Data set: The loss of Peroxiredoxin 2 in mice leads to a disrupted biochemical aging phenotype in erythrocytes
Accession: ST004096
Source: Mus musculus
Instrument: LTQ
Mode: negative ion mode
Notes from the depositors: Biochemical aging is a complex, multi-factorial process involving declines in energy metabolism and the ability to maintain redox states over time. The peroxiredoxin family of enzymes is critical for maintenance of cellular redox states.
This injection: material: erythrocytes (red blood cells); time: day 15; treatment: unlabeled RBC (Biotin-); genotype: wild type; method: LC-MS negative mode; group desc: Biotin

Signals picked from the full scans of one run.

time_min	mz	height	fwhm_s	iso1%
1.33	236.1	2.8e3	2	-
1.33	348.1	1.1e3	2	34
1.34	682.1	1.4e3	2	-
1.35	302.7	1.1e3	2	-
1.35	360.3	1.0e3	4	-
1.36	224.1	2.1e3	4	-
1.37	309.2	2.2e3	2	-
1.37	664.2	1.1e3	2	-
1.38	278.0	7.2e3	2	-
1.38	144.3	4.2e3	27	-
1.39	222.9	7.1e3	2	-
1.39	467.0	1.3e3	1	23
1.39	178.3	4.3e3	3	-
1.39	402.3	2.4e3	2	21
1.39	302.1	9.9e2	3	-
1.40	266.9	5.8e3	2	-
1.40	256.3	5.0e3	4	-
1.40	180.0	4.7e3	4	-
1.40	217.0	3.0e3	4	-
1.40	436.9	2.3e3	2	-
1.40	265.1	1.3e3	7	-
1.40	670.6	1.2e3	4	-
1.40	315.6	1.2e3	5	-
1.40	374.2	1.0e3	2	-
1.41	194.1	4.9e3	4	-
1.41	222.2	3.3e3	4	-
1.41	268.0	2.4e3	1	-
1.41	289.0	2.0e3	4	-
1.41	375.2	1.6e3	3	28
1.41	373.2	1.2e3	3	-
1.41	130.2	6.9e3	3	-
1.42	389.1	1.1e3	4	-
1.43	338.6	1.1e3	9	-
1.44	270.1	2.1e3	3	-
1.44	332.9	1.4e3	2	-
1.44	286.1	1.2e3	7	-
1.44	207.1	4.8e3	2	-
1.44	328.8	2.0e3	3	-
1.44	266.4	1.1e3	14	-
1.44	250.2	1.0e3	3	-
1.45	377.0	5.7e3	1	35
1.45	314.9	1.4e3	4	-
1.46	224.1	5.9e3	2	-
1.47	238.1	1.8e3	2	-
1.48	259.0	1.9e3	2	-
1.48	469.1	1.8e3	2	22
1.48	350.1	1.4e3	4	-
1.48	338.9	1.2e3	5	-
1.49	245.0	2.0e3	5	-
1.49	261.1	1.9e3	13	-
1.49	322.0	1.2e3	3	-
1.49	611.2	1.0e3	3	-
1.50	480.1	2.9e3	2	46
1.50	246.8	1.3e3	9	-
1.50	282.4	1.1e3	4	-
1.50	268.2	1.0e3	5	-
1.51	244.8	2.3e3	9	-
1.52	228.1	4.0e3	4	-
1.52	267.1	2.8e3	2	-
1.52	344.6	1.1e3	5	-
1.52	360.6	9.8e2	2	28
1.53	302.2	2.5e3	2	-
1.53	316.7	1.8e3	3	-
1.53	373.1	1.4e3	7	-
1.53	298.3	1.0e3	6	-
1.53	303.2	1.0e3	3	-
1.53	236.1	1.0e3	9	-
1.54	237.1	1.8e3	3	-
1.54	242.2	1.5e3	3	-
1.54	300.5	1.3e3	4	-
1.54	299.2	1.2e3	5	-
1.54	363.1	2.9e3	2	-
1.54	301.0	1.4e3	7	-
1.56	259.1	6.8e3	2	19
1.56	351.1	1.6e3	2	33
1.56	706.9	1.1e3	3	-
1.57	353.1	2.6e3	3	38
1.57	206.1	2.0e3	2	-
1.57	353.2	2.5e3	5	39
1.58	328.1	1.1e3	9	-
1.60	350.4	1.0e3	6	-
1.61	208.1	1.3e3	14	-
1.61	313.2	1.0e3	5	-
1.62	258.2	9.9e2	5	-
1.63	410.0	1.4e3	2	-
1.63	266.6	1.0e3	5	-
1.63	421.2	9.9e2	2	-
1.64	420.2	1.3e3	4	-
1.66	236.1	2.8e3	2	-
1.67	226.1	1.3e3	14	-
1.67	244.2	1.8e3	8	-
1.67	238.1	1.1e3	9	-
1.68	380.9	1.3e3	3	-
1.69	300.6	1.3e3	5	-
1.70	251.2	4.9e3	2	21
1.70	208.1	1.4e3	6	-
1.70	344.1	1.1e3	5	-
1.70	312.6	9.8e2	9	-
1.70	261.0	1.3e3	8	-
1.71	443.1	2.4e3	2	39
1.71	262.5	1.1e3	2	-
1.72	383.2	1.6e3	2	-
1.72	464.4	9.8e2	4	36
1.73	246.5	2.5e3	7	-
1.74	513.1	2.2e3	2	22
1.74	216.2	1.3e3	2	-
1.74	373.2	1.1e3	12	-
1.74	328.5	1.9e3	11	-
1.74	237.0	1.4e3	4	-
1.74	293.1	9.8e2	4	-
1.75	420.9	1.3e3	2	31
1.76	485.2	1.0e3	2	-
1.77	397.3	2.0e3	2	-
1.77	329.5	1.3e3	10	-
1.79	250.4	1.7e3	19	-
1.80	189.1	7.3e3	2	-
1.80	457.0	1.9e3	2	31
1.80	518.8	1.9e3	3	-
1.81	434.1	3.2e3	2	-
1.81	497.9	1.3e3	2	-
1.83	340.1	1.1e3	3	-
1.83	160.2	1.9e3	35	-
1.83	267.2	1.7e3	5	-
1.84	341.3	2.0e3	4	-
1.84	246.0	1.6e3	8	-
1.85	193.1	5.7e3	2	-
1.85	341.1	1.3e3	3	-
1.85	387.0	1.1e3	2	39
1.87	313.2	1.4e3	3	-
1.87	247.0	1.2e3	4	-
1.88	236.1	1.2e3	2	-
1.88	301.2	1.1e3	6	-
1.88	645.8	9.9e2	3	18
1.88	450.9	9.8e2	5	-
1.89	233.0	5.2e3	3	-
1.89	344.4	4.2e3	3	-
1.89	208.1	3.9e3	2	-
1.89	222.2	1.8e3	8	-
1.89	244.1	1.7e3	3	-
1.89	217.1	1.6e3	10	-
1.89	562.1	1.6e3	2	51
1.89	359.1	1.3e3	2	-
1.89	383.1	1.2e3	4	-
1.89	338.1	1.2e3	3	-
1.89	373.6	1.1e3	4	-
1.89	715.1	1.0e3	2	60
1.89	308.2	9.8e2	3	-
1.89	345.0	1.2e4	2	16
1.89	217.9	1.1e4	2	-
1.89	367.2	6.0e3	1	22
1.89	170.3	5.1e3	2	-
1.89	232.3	3.9e3	2	-
1.89	268.1	2.0e3	2	-
1.89	210.1	1.9e3	4	-
1.89	343.6	1.1e3	5	-
1.89	288.9	1.0e3	3	-
1.89	315.3	9.8e2	5	-
1.90	188.1	1.9e3	6	-
1.91	264.3	1.6e3	4	-
1.91	373.4	1.0e3	11	-
1.92	363.1	1.6e3	3	-
1.92	478.4	1.6e3	2	35
1.92	328.7	1.2e3	2	-
1.93	518.9	2.1e3	3	-
1.93	377.1	1.7e3	3	-
1.93	244.5	1.6e3	3	-
1.93	202.2	1.2e3	21	-
1.94	295.2	7.0e3	2	14
1.94	443.0	2.0e3	3	-
1.95	223.1	2.7e3	3	-
1.95	441.2	1.6e3	2	-
1.96	221.1	1.4e3	5	-
1.96	120.3	3.4e3	3	-
1.96	758.1	1.4e3	2	-
1.97	244.2	1.1e3	5	-
1.98	178.1	4.1e3	3	-
1.98	316.5	2.1e3	33	-
1.99	328.8	1.8e3	8	-
1.99	251.0	1.4e3	5	-
2.00	193.1	1.9e3	3	-
2.00	268.5	1.1e3	4	-
2.01	266.6	1.5e3	2	-
2.02	205.1	5.2e3	2	20
2.02	245.0	2.1e3	9	-
2.02	132.2	4.0e3	8	-
2.02	327.1	1.1e3	3	-
2.02	334.6	9.8e2	10	-
2.03	236.2	9.8e2	4	-
2.04	444.0	2.1e3	2	47
2.04	267.2	1.3e3	4	-
2.06	246.9	1.3e3	2	-
2.06	312.4	1.2e3	7	-
2.06	465.1	1.4e3	4	-
2.07	313.2	1.0e3	6	-
2.08	443.0	8.9e3	2	-
2.08	138.1	5.0e3	5	-
2.09	250.6	1.9e3	13	-
2.09	216.6	1.2e3	6	-
2.10	329.5	1.1e3	3	-
2.11	222.1	2.0e3	5	-
2.11	758.2	1.9e3	2	-
2.12	328.5	1.4e3	10	-
2.12	246.5	2.0e3	5	-
2.12	485.3	1.5e3	2	-
2.12	250.2	1.1e3	2	-
2.14	291.9	4.8e3	6	25
2.14	648.0	1.9e3	2	-
2.14	142.2	1.6e3	11	-
2.14	308.1	1.1e3	3	-
2.15	624.8	1.2e4	3	-
2.15	439.2	7.5e3	3	22
2.15	835.0	2.2e3	3	-
2.15	478.0	2.2e3	3	43
2.15	623.9	1.8e3	4	-
2.15	224.3	1.6e3	4	-
2.15	833.9	1.5e3	2	-
2.15	415.4	1.2e4	3	-
2.15	269.3	7.3e3	4	-
2.15	253.3	6.4e3	4	-
2.15	270.1	4.7e3	3	-
2.15	244.2	3.1e3	4	-
2.15	268.3	2.9e3	3	-
2.15	834.6	2.6e3	3	-
2.15	252.4	2.3e3	3	-
2.15	251.0	1.7e3	4	-
2.15	461.3	1.6e3	4	-
2.15	285.3	1.6e3	3	-
2.15	462.5	1.4e3	4	-
2.16	438.2	1.9e3	2	-
2.16	301.1	1.2e3	2	-
2.16	856.3	1.0e3	3	-
2.17	339.2	6.2e3	2	37
2.17	647.6	2.1e3	2	-
2.17	646.7	1.5e3	2	-
2.17	670.2	1.3e3	3	41
2.18	203.1	3.0e3	2	-
2.18	291.2	1.3e3	7	-
2.18	204.1	1.0e3	12	-
2.18	307.2	9.8e2	3	-
2.19	314.0	1.2e3	2	-
2.19	311.3	1.1e3	3	-
2.21	246.2	2.1e3	5	-
2.21	543.0	1.0e3	3	-
2.22	417.3	2.7e3	3	-
2.24	192.1	2.0e3	3	-
2.24	120.5	3.5e3	4	-
2.25	191.1	4.5e3	3	-
2.25	784.2	2.5e3	2	-
2.25	373.3	9.9e2	7	-
2.26	329.5	1.1e3	7	-
2.28	313.1	1.1e3	6	-
2.28	529.4	1.4e3	2	-
2.28	328.2	1.2e3	8	-
2.29	250.4	2.0e3	6	-
2.30	118.2	2.8e3	5	-
2.30	188.2	1.8e3	9	-
2.30	216.2	1.4e3	10	-
2.30	246.0	1.2e3	5	-
2.31	417.3	3.2e3	2	-
2.31	111.2	2.2e3	4	-
2.31	250.9	1.8e3	11	-
2.31	558.0	1.2e3	2	47
2.31	326.7	1.0e3	8	-
2.34	391.1	2.3e3	2	-
2.34	176.2	2.0e3	12	-
2.34	282.4	2.0e3	9	-
2.34	338.6	1.5e3	3	-
2.34	272.8	1.2e3	6	-
2.34	329.1	9.8e2	8	-
2.35	265.1	1.1e3	6	-
2.36	383.2	9.1e3	2	25
2.37	267.3	1.3e3	10	-
2.37	475.9	1.1e3	3	-
2.39	144.3	4.2e3	17	-
2.41	295.2	1.5e3	6	-
2.41	299.3	1.1e3	5	-
2.42	573.4	1.3e3	2	-
2.43	268.6	1.1e3	5	-
2.44	222.2	1.4e3	6	-
2.44	206.1	3.6e3	3	-
2.44	266.5	1.2e3	4	-
2.44	679.9	9.9e2	3	-
2.45	238.2	3.5e3	2	-
2.45	275.0	1.3e3	4	-
2.45	418.6	1.1e3	3	-
2.46	251.0	1.7e3	4	-
2.47	326.6	1.0e3	5	-
2.47	417.3	2.6e3	2	40
2.48	558.9	1.7e3	2	42
2.48	328.5	1.5e3	11	-
2.48	358.4	1.3e3	3	-
2.49	272.1	1.9e3	2	-
2.50	126.2	1.0e4	2	-
2.50	315.6	1.8e3	3	-
2.50	337.7	1.1e3	2	-
2.50	326.1	1.0e3	3	-
2.50	242.3	1.5e3	11	-
2.52	364.2	1.7e3	18	34
2.53	236.4	1.1e3	10	-
2.54	427.3	6.9e3	2	14
2.54	331.5	1.4e3	3	-
2.54	372.6	1.2e3	15	-
2.54	456.3	1.2e3	2	-
2.54	251.9	1.1e3	3	-
2.54	376.4	1.0e3	4	-
2.54	214.2	4.2e3	6	-
2.54	222.2	1.6e3	9	-
2.55	329.5	1.2e3	17	-
2.56	216.1	1.2e3	6	-
2.56	356.6	1.1e3	3	-
2.57	160.4	1.9e3	6	-
2.58	228.3	2.6e3	5	-
2.59	252.6	1.0e3	7	-
2.60	357.1	2.7e3	2	30
2.60	242.5	2.2e3	4	-
2.60	246.1	1.8e3	11	-
2.60	267.0	1.5e3	3	-
2.60	156.2	1.5e3	17	-
2.60	356.3	9.7e2	6	-
2.61	488.3	1.1e3	3	-
2.62	312.5	1.8e3	9	-
2.62	461.4	1.0e3	2	-
2.63	240.1	1.0e3	6	-
2.64	389.1	3.2e3	2	25
2.64	111.2	2.1e3	4	-
2.64	194.2	3.0e3	7	-
2.64	362.9	1.2e3	9	-
2.64	238.6	1.1e3	3	-
2.65	439.1	1.6e3	3	-
2.65	313.5	1.3e3	4	-
2.66	266.6	1.5e3	5	-
2.67	120.5	4.5e3	3	-
2.67	430.0	9.7e2	3	-
2.67	286.7	3.9e3	2	18
2.67	225.1	2.0e3	4	-
2.67	312.8	1.8e3	3	-
2.67	378.8	1.2e3	6	-
2.68	328.6	2.0e3	16	-
2.68	326.7	1.1e3	11	-
2.68	363.5	1.1e3	4	-
2.68	232.0	1.1e3	11	-
2.68	238.1	1.0e3	3	-
2.69	471.3	8.3e3	2	18
2.70	417.3	2.0e3	4	-
2.70	237.1	1.6e3	6	-
2.70	350.3	1.0e3	10	-
2.70	250.5	2.5e3	4	-
2.71	187.1	4.7e3	3	-
2.71	268.5	1.1e3	5	-
2.72	144.4	4.1e3	10	-
2.72	264.2	1.4e3	5	-
2.73	367.1	1.6e3	6	37
2.73	369.2	1.3e3	3	-
2.74	315.8	1.2e3	3	-
2.75	238.1	3.4e3	2	-
2.75	239.1	1.6e3	11	-
2.75	338.5	1.1e3	5	-
2.75	374.3	1.0e3	5	-
2.76	203.1	4.3e3	6	-
2.76	204.0	1.5e3	6	-
2.77	460.2	1.8e3	2	46
2.77	332.7	1.1e3	5	-
2.77	120.4	3.6e3	6	-
2.77	250.8	3.3e3	25	-
2.77	418.4	1.1e3	8	-
2.77	252.4	1.1e3	6	-
2.78	372.8	1.5e3	12	-
2.78	330.1	1.3e3	4	-
2.78	303.2	1.0e3	7	-
2.80	191.1	3.3e3	2	-
2.80	228.9	9.1e3	18	-
2.80	192.2	1.6e3	4	-
2.80	221.1	1.4e3	7	-
2.80	312.1	1.4e3	4	-
2.80	302.3	9.8e2	3	-
2.81	406.2	1.4e3	2	26
2.82	515.3	7.8e3	1	20
2.82	413.2	5.4e3	3	23
2.82	422.7	9.8e2	2	-
2.83	312.5	2.2e3	4	-
2.83	250.2	1.5e3	4	-
2.83	194.3	1.4e3	7	-
2.83	412.1	1.0e3	4	-
2.83	433.5	9.7e2	4	-
2.83	334.6	2.4e3	8	-
2.84	230.0	2.2e3	9	-
2.84	301.1	1.4e3	4	-
2.84	280.3	1.0e3	5	-
2.85	356.6	1.9e3	11	-
2.86	356.2	1.3e3	3	-
2.86	313.0	1.3e3	3	-
2.86	350.6	1.2e3	17	-
2.86	274.2	1.3e3	3	-
2.86	224.1	1.1e3	7	-
2.87	574.1	1.3e3	5	-
2.88	182.4	2.8e3	3	-
2.88	270.2	1.7e3	4	-
2.88	641.1	1.3e3	3	-
2.89	282.0	1.1e4	5	-
2.89	421.1	6.3e3	3	-
